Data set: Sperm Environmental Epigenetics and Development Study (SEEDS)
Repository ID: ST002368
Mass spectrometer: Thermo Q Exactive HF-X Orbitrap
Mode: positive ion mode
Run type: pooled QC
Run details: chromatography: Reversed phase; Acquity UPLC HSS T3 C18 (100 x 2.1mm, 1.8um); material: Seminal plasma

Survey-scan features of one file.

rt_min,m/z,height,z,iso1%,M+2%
7.33,616.7261,1.5e6,-,-,-
7.33,656.8659,1.3e6,2,105,-
7.33,217.1065,1.3e6,-,-,-
7.33,657.1162,1.3e6,-,-,-
7.33,609.8328,1.0e6,-,-,-
7.33,513.7723,1.0e6,-,-,-
7.36,408.2378,6.1e6,-,-,-
7.36,508.3019,4.1e6,-,-,-
7.36,481.3273,3.2e6,-,-,-
7.36,548.2959,1.4e6,-,-,-
7.36,548.0441,1.1e6,-,-,-
7.36,226.1413,1.1e6,-,-,-
7.39,173.0288,2.3e7,-,-,-
7.39,163.9766,1.9e7,1,3,-
7.39,118.1226,1.7e7,-,-,-
7.39,166.9849,1.1e7,-,-,-
7.39,171.0335,2.6e6,-,-,-
7.39,392.1814,2.3e6,1,19,-
7.41,743.1294,2.6e6,-,-,-
7.41,594.7048,2.5e6,-,-,-
7.41,594.9053,2.1e6,-,-,-
7.41,743.3802,2.0e6,-,-,-
7.41,181.0287,1.2e6,-,-,-
7.41,737.6168,1.2e6,-,-,-
7.41,225.1097,1.1e6,-,-,-
7.44,497.3223,4.0e6,-,-,-
7.44,571.8964,3.2e6,-,-,-
7.44,625.3245,2.6e6,-,-,-
7.44,572.0965,2.4e6,-,-,-
7.47,624.7216,4.1e6,1,12,-
7.47,624.9225,3.9e6,-,-,-
7.47,625.1235,3.7e6,-,-,-
7.47,780.6505,3.0e6,2,78,-
7.47,624.5210,2.3e6,-,-,-
7.47,738.5478,2.3e6,-,-,-
7.47,211.1440,2.0e6,-,-,-
7.47,780.3997,1.9e6,2,146,-
7.47,565.3235,1.8e6,-,-,-
7.47,520.9364,9.3e5,-,-,-
7.49,546.2597,1.5e7,2,52,-
7.49,885.8555,4.0e6,-,-,-
7.49,637.0645,3.7e6,-,-,-
7.49,886.0562,3.1e6,-,-,-
7.49,636.8138,3.0e6,-,-,-
7.49,886.2569,1.6e6,-,-,-
7.52,410.2534,1.3e7,-,-,-
7.52,159.0652,2.5e6,-,-,-
7.52,521.1042,1.0e6,-,-,-
7.54,620.3043,4.0e6,-,-,-
7.54,330.2271,2.8e6,-,-,-
7.54,775.3791,1.5e6,-,-,-
7.54,625.5254,1.5e6,-,-,-
7.57,903.2617,2.5e6,-,-,-
7.57,624.3302,1.3e6,-,-,-
7.60,833.7470,4.7e6,3,79,-
7.60,833.5799,3.3e6,3,126,-
7.60,752.7184,2.8e6,-,-,-
7.60,903.0609,2.1e6,-,-,-
7.60,902.8607,2.0e6,-,-,-
7.60,752.5510,1.9e6,3,142,-
7.60,903.4622,1.9e6,-,-,-
7.60,753.0524,1.6e6,-,-,-
7.63,740.7788,1.5e7,-,-,-
7.63,394.2586,8.2e6,1,22,-
7.63,606.3074,7.6e6,2,37,-
7.63,606.0566,5.4e6,2,78,-
7.63,754.9915,3.5e6,-,-,-
7.63,624.7213,3.2e6,-,-,-
7.63,754.7908,3.2e6,-,-,-
7.63,807.7406,1.4e6,3,122,-
7.63,780.3999,1.4e6,-,-,-
7.63,751.5613,1.1e6,-,-,-
7.63,743.6277,9.4e5,-,-,-
7.65,749.7845,9.7e6,-,-,-
7.65,749.9850,9.7e6,-,-,-
7.65,750.1857,7.9e6,-,-,-
7.65,750.3860,4.1e6,-,-,-
7.68,173.0288,2.2e7,-,-,-
7.68,651.8246,2.8e6,-,-,-
7.68,197.1284,2.4e6,-,-,-
7.70,396.2742,6.1e6,1,24,-
7.70,197.0784,4.5e6,-,-,-
7.70,750.0512,1.0e6,-,-,-
7.73,612.9116,2.5e7,-,-,-
7.73,612.5104,1.9e7,1,14,-
7.73,613.1122,1.7e7,-,-,-
7.73,613.3127,7.3e6,-,-,-
7.73,899.4595,2.6e6,-,-,-
7.73,899.2587,2.6e6,-,-,-
7.73,749.7174,2.3e6,-,-,-
7.73,899.6616,2.2e6,-,-,-
7.73,749.5492,2.0e6,3,96,-
7.73,899.8609,1.8e6,-,-,-
7.73,554.2781,1.4e6,-,-,-
7.73,900.0617,1.0e6,-,-,-
7.76,635.3349,1.0e7,-,-,-
7.76,777.1460,4.7e6,-,-,-
7.76,647.8116,4.4e6,-,-,-
7.76,777.3966,3.2e6,-,-,-
7.76,777.6458,1.9e6,-,-,-
7.78,665.5499,2.3e7,-,-,-
7.78,665.7505,2.1e7,-,-,-
7.78,665.9512,1.6e7,-,-,-
7.78,831.9371,7.8e6,-,-,-
7.78,499.3375,3.5e6,-,-,-
7.81,274.2010,6.2e6,-,-,-
7.81,901.0427,1.2e6,-,-,-
7.81,554.6136,9.7e5,-,-,-
7.84,139.0730,2.4e7,-,-,-
7.84,196.0029,1.5e7,-,-,-
7.84,132.9583,1.3e7,-,-,-
7.84,213.1096,1.5e6,-,-,-
7.86,765.6371,2.3e7,2,57,-
7.86,163.9766,2.0e7,-,-,-
7.86,765.3866,1.5e7,2,139,-
7.86,698.3654,1.0e7,-,-,-
7.86,420.2743,1.6e6,-,-,-
7.86,553.9439,1.4e6,-,-,-
7.86,620.5006,9.6e5,-,-,-
7.89,362.1684,8.5e6,-,-,-
7.89,340.1865,8.1e6,-,-,-
7.89,657.8343,5.6e6,-,-,-
7.89,116.0707,3.6e6,-,-,-
7.89,611.6479,1.5e6,3,80,-
7.94,699.8920,2.2e6,2,81,-
7.94,700.1434,2.2e6,-,-,-
7.94,699.6409,1.4e6,-,-,-
7.94,560.3161,1.1e6,-,-,-
7.97,634.3280,7.3e6,2,97,-
7.97,438.2486,2.0e6,-,-,-
7.97,386.6952,1.6e6,-,-,-
7.97,225.0432,1.3e6,-,-,-
8.00,317.1357,1.1e6,-,-,-
8.00,599.0458,9.3e5,-,-,-
8.02,163.9767,2.0e7,-,-,-
8.02,332.2429,2.8e6,-,-,-
8.02,109.1013,1.4e6,-,-,-
8.02,169.0836,1.2e6,-,-,-
8.02,231.1541,1.1e6,-,-,-
8.02,183.0993,1.0e6,-,-,-
8.05,771.6464,2.3e7,2,57,-
8.05,617.5185,2.1e7,1,4,-
8.05,617.7188,1.9e7,-,-,-
8.05,617.3179,1.4e7,-,-,-
8.05,617.9194,1.2e7,-,-,-
8.05,618.1198,4.9e6,-,-,-
8.05,700.6462,1.3e6,-,-,-
8.05,625.1077,9.7e5,-,-,-
8.08,771.3959,1.6e7,2,140,-
8.08,363.1776,1.2e7,-,-,-
8.08,323.1851,5.1e6,-,-,-
8.08,717.1173,5.1e6,2,44,-
8.08,305.1746,3.6e6,-,-,-
8.08,717.3681,3.6e6,-,-,-
8.08,408.2380,2.1e6,-,-,-
8.08,245.1572,2.0e6,2,33,-
8.08,237.1097,1.0e6,-,-,-
8.10,139.0730,2.8e7,-,-,-
8.10,173.0288,2.3e7,-,-,-
8.10,196.0029,1.5e7,-,-,-
8.10,166.9849,1.4e7,-,-,-
8.10,132.9583,1.2e7,-,-,-
8.10,134.1176,9.8e6,-,-,-
8.10,410.2536,1.7e6,-,-,-
8.13,407.2039,2.5e7,-,-,-
8.13,207.0991,8.2e6,1,10,-
8.13,367.2113,7.7e6,-,-,-
8.13,349.2007,5.9e6,-,-,-
8.13,331.1902,4.1e6,-,-,-
8.13,185.1172,1.3e6,-,-,-
8.13,525.2884,1.1e6,-,-,-
8.16,634.5803,1.8e7,-,-,-
8.16,634.3303,1.7e7,2,57,-
8.16,845.4386,4.7e6,3,100,-
8.16,635.0806,4.2e6,-,-,-
8.16,638.0833,3.3e6,-,-,-
8.16,163.0753,3.1e6,-,-,-
8.16,638.3336,2.1e6,-,-,-
8.16,167.1066,2.1e6,-,-,-
8.16,440.2642,1.2e6,-,-,-
8.16,796.4180,1.1e6,3,90,-
8.21,516.2958,1.0e7,-,-,-
8.21,716.8666,3.2e6,2,104,-
8.23,514.2802,1.0e7,1,32,-
8.23,717.1172,4.5e6,-,-,-
8.23,699.8917,1.2e6,-,-,-
8.23,955.7009,9.7e5,-,-,-
8.26,118.1226,2.0e7,-,-,-
8.26,461.3010,2.9e6,-,-,-
8.26,665.5771,1.2e6,-,-,-
8.29,132.9583,1.4e7,-,-,-
8.29,497.2859,4.2e6,-,-,-
8.29,161.0122,2.1e6,-,-,-
8.29,482.7811,1.7e6,-,-,-
8.29,782.8931,1.6e6,2,57,-
8.29,783.1436,1.4e6,-,-,-
8.31,173.0289,2.3e7,-,-,-
8.31,134.9965,9.1e6,-,-,-
8.31,222.5758,1.9e6,2,24,-
8.31,237.1097,1.5e6,-,-,-
8.31,700.6460,1.4e6,-,-,-
8.34,374.1710,2.2e7,1,19,2
8.34,196.0029,1.7e7,1,6,-
8.34,396.1530,1.6e7,1,20,-
8.34,319.1515,1.3e7,-,-,-
8.34,279.1590,1.1e7,-,-,-
8.34,116.0707,5.3e6,1,5,-
8.34,261.1485,5.0e6,-,-,-
8.34,482.2773,1.7e6,-,-,-
8.37,289.1798,1.4e7,-,-,-
8.37,325.2009,1.3e7,-,-,-
8.37,307.1903,8.6e6,-,-,-
8.37,591.0537,7.5e6,-,-,-
8.37,409.2197,6.0e6,-,-,-
8.37,103.0754,3.8e6,-,-,-
8.37,333.2059,1.8e6,-,-,-
8.37,369.2272,1.7e6,-,-,-
8.37,421.2776,1.5e6,-,-,-
8.37,664.8228,1.1e6,2,112,-
8.37,452.2643,9.5e5,-,-,-
8.39,223.1304,1.1e6,-,-,-
8.39,209.1148,9.3e5,-,-,-
8.42,185.1150,6.9e6,-,-,-
8.42,181.0836,2.0e6,-,-,-
8.42,167.1043,1.2e6,-,-,-
8.44,420.2742,6.5e6,-,-,-
8.44,482.5299,1.7e6,-,-,-
8.47,80.4266,9.2e6,-,-,-
8.47,729.3525,7.4e6,-,-,-
8.47,514.2799,7.0e6,-,-,-
8.47,590.0704,6.2e6,-,-,-
8.47,586.8762,5.7e6,-,-,-
8.47,589.8698,5.2e6,-,-,-
8.47,737.0855,4.9e6,2,90,-
8.47,729.1018,4.8e6,2,111,-
8.47,733.3437,4.8e6,-,-,-
8.47,590.2711,4.7e6,-,-,-
8.47,737.3363,4.1e6,-,-,-
8.47,733.0930,2.8e6,2,132,-
8.50,634.5781,3.2e6,-,-,-
8.50,195.0992,3.2e6,-,-,-
8.50,634.8284,2.7e6,-,-,-
8.50,635.0790,1.1e6,-,-,-
8.52,516.2959,2.7e6,-,-,-
8.55,357.1882,4.7e6,-,-,-
8.55,281.1747,1.6e6,-,-,-
8.55,263.1641,1.2e6,-,-,-
8.60,173.0288,2.3e7,-,-,-
8.60,196.0029,1.9e7,-,-,-
8.60,166.9849,1.8e7,-,-,-
8.60,129.0303,4.0e6,-,-,-
8.60,211.1305,1.8e6,-,-,-
8.60,245.9852,1.3e6,-,-,-
8.60,724.8745,1.1e6,2,64,-
8.63,140.0683,3.8e6,1,7,-
8.63,175.0257,1.8e6,-,-,-
8.66,409.2197,1.4e7,-,-,-
8.66,333.2059,5.4e6,-,-,-
8.66,351.2165,4.4e6,-,-,-
8.66,369.2271,4.1e6,-,-,-
8.66,422.2902,2.1e6,-,-,-
8.66,315.1954,1.8e6,-,-,-
8.66,88.9910,9.4e5,-,-,-
8.68,135.0805,3.5e6,-,-,-
8.68,107.0492,2.1e6,-,-,-
8.68,83.0216,1.6e6,-,-,-
8.68,239.1253,9.8e5,-,-,-
8.68,365.1934,9.3e5,-,-,-
8.71,163.9767,2.3e7,-,-,-
8.71,229.1411,4.4e6,1,14,-
8.74,532.2909,2.8e6,-,-,-
8.74,514.2803,2.0e6,-,-,-
8.76,132.9583,1.6e7,-,-,-
8.76,163.1330,3.2e6,-,-,-
8.76,186.1183,2.9e6,-,-,-
8.76,502.2663,1.8e6,-,-,-
8.76,165.0887,9.7e5,-,-,-
8.79,118.1227,2.2e7,-,-,-
8.79,196.0030,2.0e7,-,-,-
8.79,134.1176,1.2e7,-,-,-
8.79,136.9897,5.8e6,-,-,-
8.79,181.0384,5.5e6,-,-,-
8.79,155.0296,3.9e6,-,-,-
8.79,310.2013,2.9e6,-,-,-
8.79,172.0326,2.3e6,-,-,-
8.79,450.2852,1.4e6,-,-,-
8.79,687.5645,1.1e6,-,-,-
8.79,174.0321,9.9e5,-,-,-
8.82,330.2274,8.3e6,-,-,-
8.82,675.3373,6.4e6,-,-,-
8.84,161.0962,2.2e6,-,-,-
8.84,405.1884,1.7e6,-,-,-
8.84,350.2326,1.5e6,-,-,-
8.87,183.0782,2.6e7,-,-,-
8.87,98.9843,7.4e6,-,-,-
8.87,155.0469,2.7e6,-,-,-
8.90,166.9849,2.0e7,-,-,-
8.90,127.0347,5.9e6,-,-,-
8.90,177.0071,3.7e6,-,-,-
8.90,378.2638,2.6e6,-,-,-
8.90,273.1671,1.4e6,-,-,-
8.92,600.2880,3.2e6,-,-,-
8.95,661.4924,1.8e7,3,84,-
8.95,661.6595,1.8e7,3,60,-
8.95,349.2007,1.1e7,1,20,-
8.95,331.1902,7.7e6,1,19,-
8.95,661.3253,7.4e6,1,26,-
8.95,88.1967,3.2e6,-,-,-
8.95,801.1788,2.9e6,-,-,-
8.95,804.5732,2.9e6,-,-,-
8.95,801.3793,2.7e6,-,-,-
8.95,798.1864,2.5e6,-,-,-
8.95,88.2190,2.5e6,-,-,-
8.95,798.3859,2.3e6,-,-,-
8.95,804.1727,2.1e6,1,47,-
8.95,991.7363,1.7e6,-,-,-
8.95,801.5796,1.6e6,-,-,-
8.95,801.7798,1.5e6,-,-,-
8.95,798.5859,1.3e6,-,-,-
8.95,992.2375,9.8e5,-,-,-
8.98,804.3730,2.9e6,1,27,-
8.98,804.7738,2.6e6,-,-,-
8.98,804.9743,1.6e6,-,-,-
9.00,233.0784,1.1e7,-,-,-
9.00,345.1671,1.0e7,1,17,-
9.00,223.1304,4.6e6,1,11,-
9.00,305.1746,3.6e6,-,-,-
9.00,163.0606,2.7e6,-,-,-
9.00,213.1097,2.6e6,-,-,-
9.00,195.0868,2.3e6,-,-,-
9.00,149.0598,2.1e6,-,-,-
9.00,189.0374,1.8e6,-,-,-
9.00,191.1043,1.8e6,-,-,-
9.00,181.0711,1.6e6,-,-,-
9.00,257.1358,1.4e6,-,-,-
9.00,151.1118,1.0e6,-,-,-
9.03,409.1896,2.2e7,-,-,-
9.03,281.1898,1.6e7,-,-,-
9.03,452.3005,5.8e6,-,-,-
9.03,456.2415,5.1e6,-,-,-
9.03,95.0856,3.5e6,-,-,-
9.03,91.0543,3.4e6,-,-,-
9.03,129.0700,3.0e6,-,-,-
9.03,105.0700,2.1e6,-,-,-
9.03,133.1013,1.6e6,-,-,-
9.03,420.2378,1.3e6,-,-,-
9.03,93.0700,1.1e6,-,-,-
9.03,94.0414,9.2e5,-,-,-
9.05,389.1933,2.8e7,1,21,-
9.05,405.1584,1.3e6,-,-,-
9.10,211.0941,1.9e7,-,-,-
9.10,217.1435,4.2e6,-,-,-
9.10,203.1278,2.2e6,-,-,-
9.10,125.0962,1.8e6,-,-,-
9.10,300.2168,1.8e6,-,-,-
9.13,450.2850,5.7e6,-,-,-
9.13,741.6096,4.7e6,-,-,-
9.13,199.0111,3.2e6,-,-,-
9.13,409.2196,2.1e6,-,-,-
9.13,165.0609,9.7e5,-,-,-
9.15,196.0030,2.1e7,-,-,-
9.15,120.9795,9.5e6,-,-,-
9.15,133.0347,4.4e6,1,13,-
9.15,101.0962,1.7e6,-,-,-
9.15,245.1536,1.3e6,-,-,-
9.18,378.1998,1.5e7,-,-,-
9.18,83.0856,2.1e6,-,-,-
9.18,172.9789,1.1e6,-,-,-
9.21,345.1671,1.8e7,-,-,-
9.21,305.1746,1.1e7,-,-,-
9.21,287.1641,2.5e6,-,-,-
9.21,269.1535,1.1e6,-,-,-
9.25,310.2011,1.8e7,1,18,-
9.25,411.2053,1.7e7,-,-,-
9.25,261.1848,5.6e6,-,-,-
9.25,91.0543,4.3e6,-,-,-
9.25,145.1013,2.9e6,-,-,-
9.25,105.0700,2.7e6,-,-,-
9.25,131.0857,2.6e6,-,-,-
9.25,119.0857,2.2e6,-,-,-
9.25,259.1692,2.2e6,-,-,-
9.25,107.0856,1.7e6,-,-,-
9.25,235.1303,1.3e6,-,-,-
9.25,111.0805,1.1e6,-,-,-
9.28,187.1329,2.7e7,1,10,-
9.28,109.1013,2.2e7,1,7,-
9.28,243.0904,7.8e6,-,-,-
9.28,155.1067,6.9e6,-,-,-
9.28,259.0626,5.9e6,-,-,-
9.28,217.0472,4.7e6,-,-,-
9.28,405.1883,4.2e6,-,-,-
9.28,173.1173,3.6e6,-,-,-
9.28,213.1097,3.5e6,-,-,-
9.28,163.0390,2.7e6,-,-,-
9.28,237.1097,2.6e6,-,-,-
9.28,258.0548,2.4e6,-,-,-
9.28,127.1119,2.3e6,-,-,-
9.28,290.0809,2.1e6,-,-,-
9.28,172.1333,2.1e6,-,-,-
9.28,209.1148,1.9e6,-,-,-
